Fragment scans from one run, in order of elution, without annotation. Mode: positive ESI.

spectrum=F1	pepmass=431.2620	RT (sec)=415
#Product m/z,RelativeIntensity
431.260,46
429.257,2
428.753,4
428.253,4
233.069,4
228.204,16
227.201,100
218.099,4
196.086,6
174.072,6
161.065,3
152.060,3
133.086,6
95.085,3
89.060,7

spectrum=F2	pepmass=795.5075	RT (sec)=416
#Product m/z,RelativeIntensity
795.885,1
795.508,100

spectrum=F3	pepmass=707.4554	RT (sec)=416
#Product m/z,RelativeIntensity
707.904,1
707.811,2
707.456,100

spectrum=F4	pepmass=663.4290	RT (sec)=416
#Product m/z,RelativeIntensity
663.863,1
663.773,2
663.430,100

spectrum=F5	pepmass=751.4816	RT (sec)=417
#Product m/z,RelativeIntensity
751.848,1
751.482,100

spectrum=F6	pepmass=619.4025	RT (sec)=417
#Product m/z,RelativeIntensity
619.404,100
419.226,1

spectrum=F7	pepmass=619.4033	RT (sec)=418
#Product m/z,RelativeIntensity
619.404,100
419.226,1

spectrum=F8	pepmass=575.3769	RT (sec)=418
#Product m/z,RelativeIntensity
575.378,100
375.200,1

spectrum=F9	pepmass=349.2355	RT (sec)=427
#Product m/z,RelativeIntensity
349.234,100
349.190,16

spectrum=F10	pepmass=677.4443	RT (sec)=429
#Product m/z,RelativeIntensity
677.445,100
675.463,1
675.391,2
674.398,1
673.893,1
336.929,2
308.270,1
226.949,1
216.924,1
200.954,2
158.962,1
128.951,1
124.079,1

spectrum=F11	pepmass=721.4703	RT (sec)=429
#Product m/z,RelativeIntensity
721.473,100
719.475,7
719.433,9
307.265,6
226.950,3
200.954,5

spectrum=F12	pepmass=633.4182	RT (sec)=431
#Product m/z,RelativeIntensity
633.418,100
631.442,2
631.387,2
613.385,2
433.241,1
226.948,2
158.962,2

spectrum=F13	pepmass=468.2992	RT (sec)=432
#Product m/z,RelativeIntensity
468.298,100
140.068,15

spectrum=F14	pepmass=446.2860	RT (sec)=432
#Product m/z,RelativeIntensity
446.285,100
443.332,13
443.297,7

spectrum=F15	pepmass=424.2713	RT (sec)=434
#Product m/z,RelativeIntensity
424.273,100
80.949,45

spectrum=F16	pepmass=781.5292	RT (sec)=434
#Product m/z,RelativeIntensity
781.528,100
779.454,1
738.774,1
738.438,1
738.102,1
303.233,1
277.235,1
276.230,6
226.951,1
158.960,1

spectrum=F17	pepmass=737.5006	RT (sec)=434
#Product m/z,RelativeIntensity
737.502,100
694.404,1
200.953,1
133.088,1

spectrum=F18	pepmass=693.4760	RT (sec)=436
#Product m/z,RelativeIntensity
693.475,100
691.411,1
656.904,1
651.042,1
439.224,1
438.202,1
437.192,2
327.098,1
308.266,1
307.259,1
303.230,1
241.215,1
226.951,2
216.921,1

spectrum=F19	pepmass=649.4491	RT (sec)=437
#Product m/z,RelativeIntensity
649.450,100
612.365,4
320.891,2
216.922,3
200.951,2
133.087,2
128.954,2

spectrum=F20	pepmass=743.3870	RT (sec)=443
#Product m/z,RelativeIntensity
743.387,100
741.488,4
740.439,1
699.423,1
444.236,1
443.238,2
336.923,1
216.919,2
200.951,2
177.111,1
128.956,2

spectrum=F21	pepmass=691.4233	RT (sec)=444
#Product m/z,RelativeIntensity
691.425,100
689.446,64
670.066,4
669.724,10
669.395,14
446.215,4
308.266,5
307.256,4
284.911,4
239.097,4
226.952,14
216.925,7
158.964,5
147.047,7

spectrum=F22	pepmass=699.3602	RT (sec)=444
#Product m/z,RelativeIntensity
699.360,100
697.423,1
655.048,1
654.728,1
644.002,1
284.909,1
226.949,2
216.921,1
158.964,1

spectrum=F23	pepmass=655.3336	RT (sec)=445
#Product m/z,RelativeIntensity
655.334,100
653.391,1
651.913,1
611.363,1
611.028,1
307.263,1
200.953,1

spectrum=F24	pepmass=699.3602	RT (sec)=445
#Product m/z,RelativeIntensity
699.358,100
697.440,3
668.898,2
655.050,4
654.717,7
644.027,2
226.951,5
158.966,3
133.085,2
128.955,2

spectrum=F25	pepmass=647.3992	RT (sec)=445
#Product m/z,RelativeIntensity
647.397,100
645.418,27
644.016,9
626.365,12
626.044,10
625.705,20
625.373,17
307.258,7
200.952,6
191.074,5
177.110,7
158.966,4
147.046,8
133.088,7
89.061,8

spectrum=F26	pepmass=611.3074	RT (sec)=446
#Product m/z,RelativeIntensity
611.307,100
609.351,1
607.883,1
227.201,1
200.950,1
128.953,1

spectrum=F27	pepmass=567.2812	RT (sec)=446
#Product m/z,RelativeIntensity
567.281,100
227.201,1
158.963,1

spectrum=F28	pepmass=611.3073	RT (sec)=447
#Product m/z,RelativeIntensity
611.307,100
609.389,1
609.342,2
608.892,1
608.393,2
607.897,4
577.846,1
567.006,1
566.660,1
493.269,1
437.234,1
308.276,1
307.262,2
226.951,2
200.952,5

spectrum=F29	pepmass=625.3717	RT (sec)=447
#Product m/z,RelativeIntensity
625.370,10
623.031,25
622.029,100
558.017,4
540.006,15
477.991,5
475.993,3
455.986,3
413.980,2
393.971,3
331.952,2

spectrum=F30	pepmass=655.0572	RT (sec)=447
#Product m/z,RelativeIntensity
655.055,100
653.375,5
627.370,3
625.881,3
611.697,6
611.362,10
611.027,15
610.690,16
569.316,3
307.270,4
227.200,4
226.951,4
87.045,3

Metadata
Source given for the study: Marine Sediment
Acquired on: impact
Method: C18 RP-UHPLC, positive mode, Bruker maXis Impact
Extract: 50% methanol
Material: marine reef sediment
Dataset: SEED Sediment Samples Dec 2018
